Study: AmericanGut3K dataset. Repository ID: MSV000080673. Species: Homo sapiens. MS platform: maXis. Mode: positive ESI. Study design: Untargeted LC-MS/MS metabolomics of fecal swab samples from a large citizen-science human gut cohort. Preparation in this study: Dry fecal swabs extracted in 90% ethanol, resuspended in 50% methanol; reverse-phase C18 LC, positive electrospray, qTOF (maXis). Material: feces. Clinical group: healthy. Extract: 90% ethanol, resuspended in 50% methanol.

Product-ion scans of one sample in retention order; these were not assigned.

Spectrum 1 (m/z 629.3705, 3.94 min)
125.0914 17
133.0823 26
150.0930 18
166.0899 20
167.0929 22
168.0994 18
215.1300 100
216.1303 21
275.1417 25
291.1748 29
303.1689 37
611.3575 20
627.3329 23
627.3986 22

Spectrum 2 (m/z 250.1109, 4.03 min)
141.0733 6
165.0180 10
167.0295 5
182.0495 100
183.0483 5
233.1052 5
250.1101 93

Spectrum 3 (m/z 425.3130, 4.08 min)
107.0866 42
117.0893 100
120.0892 46
133.0876 78
147.0841 48
175.1273 56
182.1079 51
215.1324 79
233.1726 54
305.1343 42
352.2221 46
365.1595 51
372.8697 42
423.2011 56

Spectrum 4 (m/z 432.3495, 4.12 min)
145.0558 5
161.1392 6
200.1622 7
216.1345 6
271.2079 5
412.2706 5
412.3252 9
413.3307 5
414.3363 100
415.2793 6
415.3411 12
424.7447 6
430.3359 9
432.3470 21

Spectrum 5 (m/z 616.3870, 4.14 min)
180.1030 100
181.1045 32
212.9131 31
227.9285 26
229.1468 29
229.9223 21
230.1388 19
245.9401 34
247.9338 23
269.9354 21
305.1866 62
477.9828 30
540.0024 39
558.0042 25

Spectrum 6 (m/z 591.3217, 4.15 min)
89.0588 26
133.0820 12
144.0807 7
185.0959 8
199.1205 8
212.1383 8
243.1446 7
297.1222 14
299.1399 20
406.2121 9
466.2336 52
467.2416 23
589.2995 11
591.3279 100

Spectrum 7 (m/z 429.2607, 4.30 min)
95.0842 9
128.0678 7
135.1172 7
279.1594 9
291.1921 7
326.2566 8
394.9329 7
395.1710 7
412.3170 34
414.3320 23
427.2384 11
427.2653 10
427.3121 11
429.2632 100

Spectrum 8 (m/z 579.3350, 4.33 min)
133.0851 10
135.1204 4
155.1015 6
166.0932 5
177.1143 6
385.1966 4
392.7328 4
417.2383 5
480.2283 4
490.9783 4
549.1519 5
576.3982 4
577.3407 9
579.3380 100

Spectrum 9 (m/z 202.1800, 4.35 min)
90.0562 7
95.0856 16
156.1729 8
165.9694 7
171.0274 4
174.1836 77
178.9996 5
184.1674 13
202.1823 100

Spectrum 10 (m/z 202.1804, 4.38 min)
90.0542 4
137.9545 6
155.9730 6
156.1726 6
157.1825 6
167.1348 8
174.0215 6
174.1867 37
184.1638 18
185.1709 6
202.1818 100

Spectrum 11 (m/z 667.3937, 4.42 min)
83.0504 10
99.0802 9
132.0806 14
133.0885 9
143.1070 12
191.1002 9
327.1732 15
337.1407 10
367.2043 9
523.3023 14
572.0646 10
579.3142 10
665.3855 10
667.3928 100

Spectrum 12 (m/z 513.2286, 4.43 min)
121.0959 11
137.1316 24
159.1202 12
221.1323 12
257.1711 12
310.1831 19
325.1462 13
357.2322 14
451.2338 11
453.2079 12
454.0783 12
494.2924 15
511.2744 14
513.2325 100

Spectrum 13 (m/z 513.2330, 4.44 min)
131.0701 30
136.1203 11
149.1335 12
177.1111 15
191.1401 29
247.1403 12
265.1374 11
311.1628 11
335.0319 11
453.2188 11
497.3374 21
511.1960 19
511.2961 15
513.2313 100

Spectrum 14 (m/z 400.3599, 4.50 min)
398.3422 100

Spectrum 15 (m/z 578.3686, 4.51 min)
80.0502 14
109.1052 12
120.8988 12
126.0984 12
155.1028 16
293.1619 11
388.2909 20
429.2761 11
441.2452 12
497.2679 29
510.2472 12
529.0206 11
575.3127 12
578.3691 100

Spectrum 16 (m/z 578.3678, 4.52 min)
89.0589 10
107.0471 10
133.0838 19
143.0938 12
261.1448 13
269.1813 11
321.1464 12
322.1851 20
389.2749 12
458.2553 12
545.3464 13
575.2845 13
575.3189 13
578.3755 100

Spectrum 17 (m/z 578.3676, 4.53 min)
89.0608 12
118.0787 14
121.1000 11
140.0747 15
232.1357 13
289.2125 12
305.1651 13
335.2118 12
392.7025 12
405.2274 11
431.2097 11
575.3900 16
576.2498 17
578.3654 100

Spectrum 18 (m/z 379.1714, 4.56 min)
79.0554 11
95.0841 12
96.0875 11
107.0866 12
137.1414 13
159.1156 12
177.1261 25
180.1382 11
239.1460 13
300.1840 12
319.1530 43
350.3430 13
377.1725 11
379.1751 100

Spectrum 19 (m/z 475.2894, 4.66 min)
121.0676 9
147.1181 10
157.1019 10
189.1642 11
371.1155 7
385.3102 7
411.3314 10
414.3316 10
417.1226 8
429.2792 10
460.3120 8
472.3325 12
473.2648 13
475.2830 100

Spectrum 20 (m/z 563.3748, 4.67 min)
89.0622 8
133.1001 11
221.0472 7
281.1112 8
291.8999 7
295.1930 6
304.1573 7
399.1045 6
429.2397 7
492.2348 7
560.3242 8
560.3583 7
561.3400 18
563.3775 100

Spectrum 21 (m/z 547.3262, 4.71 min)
133.0846 24
142.0631 11
241.1764 15
255.1467 34
271.1493 12
422.2394 44
423.2411 21
424.2461 16
440.3217 12
452.3152 13
507.9842 15
545.2706 12
545.3517 36
547.3325 100

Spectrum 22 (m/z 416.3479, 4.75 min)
83.0825 9
114.0921 10
116.0678 8
147.1179 12
161.1306 20
169.1025 13
179.1067 8
195.0009 9
258.1653 11
273.2242 22
275.2464 10
301.1102 8
414.3279 44
416.3538 100

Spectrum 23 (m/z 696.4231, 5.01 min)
173.1497 2
551.3043 6
696.4249 100

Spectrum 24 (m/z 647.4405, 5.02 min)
89.0602 7
133.0853 8
171.1376 100
172.1407 12
629.4127 14
647.4426 14

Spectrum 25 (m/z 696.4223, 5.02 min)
171.1387 3
551.2988 2
694.1171 2
696.4226 100

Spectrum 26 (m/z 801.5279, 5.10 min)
309.2593 6
355.2639 8
373.2730 11
374.2756 4
391.2838 20
392.2889 8
408.3102 8
411.2503 72
412.2543 17
413.2657 100
414.2691 22
801.5261 7

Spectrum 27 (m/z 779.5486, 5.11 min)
309.2575 46
310.2617 11
325.2527 29
337.2534 12
353.2471 11
355.2627 48
371.2563 64
372.2621 19
373.2732 62
374.2755 18
389.2684 53
390.2710 14
391.2832 100
392.2854 24

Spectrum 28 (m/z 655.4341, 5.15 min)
98.9835 12
145.1017 6
147.1166 11
307.2402 6
325.2527 56
326.2542 13
335.2371 11
353.2490 17
371.2585 100
372.2617 27
373.2657 6
389.2685 44
390.2727 14
655.4349 14

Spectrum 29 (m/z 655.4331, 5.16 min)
98.9837 12
147.1167 15
211.1475 6
325.2532 61
326.2556 19
335.2379 15
353.2472 22
354.2498 9
371.2578 100
372.2591 29
373.2661 7
389.2693 69
390.2706 20
655.4355 18

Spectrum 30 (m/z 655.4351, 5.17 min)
98.9832 5
147.1177 9
199.1479 5
325.2528 39
326.2523 7
343.1320 5
353.2459 14
371.2592 100
372.2612 19
373.2661 6
389.2675 50
390.2729 12
653.2775 4
655.4348 17

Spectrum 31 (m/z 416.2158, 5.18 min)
119.0847 100
120.0884 13
135.0817 5
136.0831 5
266.2864 13
267.2870 5
414.3294 5
416.2141 5

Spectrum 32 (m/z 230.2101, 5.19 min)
105.9538 3
116.0707 2
124.0882 6
175.1468 4
184.2058 3
185.2095 2
186.1856 3
189.1086 2
191.1032 2
202.2171 22
212.1967 13
213.1992 2
225.8821 3
230.2120 100

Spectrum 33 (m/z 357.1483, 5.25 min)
91.0549 10
105.0711 7
109.0997 7
129.0693 7
131.0862 8
186.0313 13
255.1808 8
259.2137 8
289.1511 8
311.1094 7
315.1800 7
334.1815 10
355.2298 8
357.1479 100

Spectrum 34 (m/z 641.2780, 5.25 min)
115.0529 11
117.0732 15
173.0944 14
199.1467 20
257.1874 13
313.2860 12
580.2742 14
581.2592 51
582.2482 13
583.2420 11
608.9842 14
638.4170 12
639.2993 30
641.2772 100

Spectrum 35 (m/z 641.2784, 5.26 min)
199.1537 16
201.0073 11
313.2721 11
331.2673 11
345.2017 16
357.1389 11
521.2339 16
579.2748 12
581.2595 62
582.2563 10
638.4271 13
639.1995 11
639.2984 62
641.2760 100

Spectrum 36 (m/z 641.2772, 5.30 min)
117.0685 14
133.0982 19
185.1534 29
199.1496 62
259.1729 19
313.1833 19
328.2193 11
459.2341 20
521.2424 16
561.2854 11
579.2623 13
581.2585 23
639.2966 96
641.2808 100

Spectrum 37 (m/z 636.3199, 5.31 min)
93.0704 30
133.0986 26
170.1063 29
198.1366 39
199.1472 100
257.1901 44
259.1663 26
319.1898 25
377.2256 25
424.0255 26
557.2932 49
559.2679 55
579.2765 54
634.3448 26

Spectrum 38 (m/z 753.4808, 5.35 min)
266.2825 79
267.2897 14
278.0808 33
284.2995 33
295.1060 60
335.1030 23
353.1163 20
357.1474 36
358.1599 16
453.1687 15
470.1881 27
750.4431 17
751.4849 19
753.4783 100

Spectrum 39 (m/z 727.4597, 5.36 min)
323.2513 11
357.2725 5
358.2830 7
413.2651 19
414.2757 6
415.2825 100
416.2869 16
433.2903 7
724.3402 5
725.3271 5
725.3538 6

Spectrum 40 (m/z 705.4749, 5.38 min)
175.1505 5
211.1482 7
213.1651 5
215.1801 9
247.1698 5
337.2512 10
339.2689 6
355.2624 41
356.2664 14
357.2782 100
358.2808 27
373.2744 36
374.2801 8
375.2856 5

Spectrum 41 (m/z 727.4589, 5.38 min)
323.2542 7
357.2775 5
413.2673 77
414.2719 28
415.2809 100
416.2797 22
417.2880 10
433.2879 12
665.3323 4
725.3362 6

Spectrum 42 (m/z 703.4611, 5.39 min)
211.1456 7
221.1519 8
247.1687 8
261.1816 7
319.2403 9
337.2528 27
339.2674 7
355.2628 96
356.2640 20
357.2786 100
358.2833 17
373.2730 87
374.2792 22
375.2963 7

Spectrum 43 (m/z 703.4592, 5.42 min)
159.1161 8
175.1484 6
261.1849 8
319.2415 7
337.2522 34
339.2697 8
355.2643 100
356.2651 16
357.2767 75
358.2802 12
371.1592 8
373.2740 85
374.2784 23
375.2858 7

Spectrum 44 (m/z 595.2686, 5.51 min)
183.1237 10
257.9323 8
415.2075 14
417.2738 11
417.3589 10
475.2528 9
482.2673 10
535.2564 19
537.2638 9
551.8008 10
592.3795 13
593.2933 9
593.3354 19
595.2712 100

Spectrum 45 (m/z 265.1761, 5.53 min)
98.9827 20
121.1002 9
150.1337 12
151.1147 10
188.9296 13
226.1192 10
251.1932 12
265.1772 100

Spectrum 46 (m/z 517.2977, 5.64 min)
104.1070 5
124.9998 2
133.0992 2
184.0719 33
199.1656 8
319.1371 3
363.1610 3
411.1339 2
459.2882 3
460.3030 2
473.2995 4
502.3275 2
515.3401 2
517.2979 100

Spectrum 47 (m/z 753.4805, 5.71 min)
244.0417 13
266.2850 81
267.2835 12
278.0803 31
295.1067 83
353.1254 19
395.1706 10
453.1597 10
470.1923 23
713.3142 11
735.4645 20
751.3606 27
751.4753 23
753.4772 100

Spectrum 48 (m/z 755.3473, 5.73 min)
87.0454 11
155.0844 12
244.0480 10
266.2846 47
278.0856 23
295.1076 69
353.1105 23
470.1935 22
693.3391 16
695.3224 19
696.3228 10
753.3679 75
753.4852 100
755.3557 77

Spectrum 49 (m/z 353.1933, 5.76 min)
85.0999 4
89.0620 4
95.0823 9
103.0754 4
114.0946 7
151.1486 16
195.0961 4
195.1221 5
229.1367 5
293.1696 10
294.1787 11
335.2797 4
351.2133 21
353.1953 100

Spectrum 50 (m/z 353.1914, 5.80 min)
89.0582 4
95.0861 4
99.0839 5
107.0842 4
133.0838 5
134.0901 5
147.0535 4
151.1447 9
270.9747 4
293.1719 20
308.3027 6
335.2733 6
351.2162 5
353.1924 100

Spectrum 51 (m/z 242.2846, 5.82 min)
137.0975 9
205.2051 6
212.1188 7
242.2859 100

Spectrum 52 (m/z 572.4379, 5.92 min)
89.0578 17
117.0914 5
133.0853 29
177.1134 21
259.2043 6
415.2533 10
453.2945 6
500.1122 7
513.1272 8
555.4079 43
556.4166 11
569.3203 6
570.3710 5
572.4406 100

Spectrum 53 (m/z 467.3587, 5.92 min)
85.1021 42
89.0582 79
133.0840 58
141.1619 45
177.1133 44
229.2142 20
273.2388 21
283.1798 19
327.2033 37
353.1406 18
379.3127 21
427.3569 22
465.2506 36
467.3542 100

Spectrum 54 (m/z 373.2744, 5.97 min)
97.0636 40
109.0620 14
133.1030 4
145.0985 4
171.0877 4
188.1501 7
219.1343 5
245.2074 6
298.2272 7
337.2541 15
355.2658 7
371.2471 8
371.2616 9
373.2755 100

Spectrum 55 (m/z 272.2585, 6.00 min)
86.0589 5
87.0478 12
95.0868 6
119.0571 6
139.0987 7
159.1185 7
173.0570 5
212.2352 23
230.2473 68
231.2501 16
253.1556 6
253.2231 7
255.1502 5
272.2617 100

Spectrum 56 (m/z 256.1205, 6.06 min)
159.8570 9
189.0900 27
196.1002 52
200.0849 14
205.1055 47
208.1007 9
209.1035 9
212.0900 9
215.1042 19
217.1077 20
226.1109 100
233.1203 11
238.0956 9
239.0961 10

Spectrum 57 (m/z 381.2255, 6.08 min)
131.0892 3
251.1082 4
256.2705 3
259.2035 4
285.0710 3
296.1750 4
302.2176 3
319.1915 4
321.2055 13
341.2242 7
359.2235 4
359.2510 4
379.2472 6
381.2273 100

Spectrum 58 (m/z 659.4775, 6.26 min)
89.0592 7
133.0853 7
227.2007 100
228.2042 15
641.4464 10
659.4775 16

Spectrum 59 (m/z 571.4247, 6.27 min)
89.0590 4
133.0854 4
227.2007 100
228.2041 16
553.3954 14
554.3995 5
571.4255 8

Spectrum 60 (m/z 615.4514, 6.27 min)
89.0596 5
133.0857 6
227.2008 100
228.2040 16
597.4203 12
598.4238 4
615.4514 13
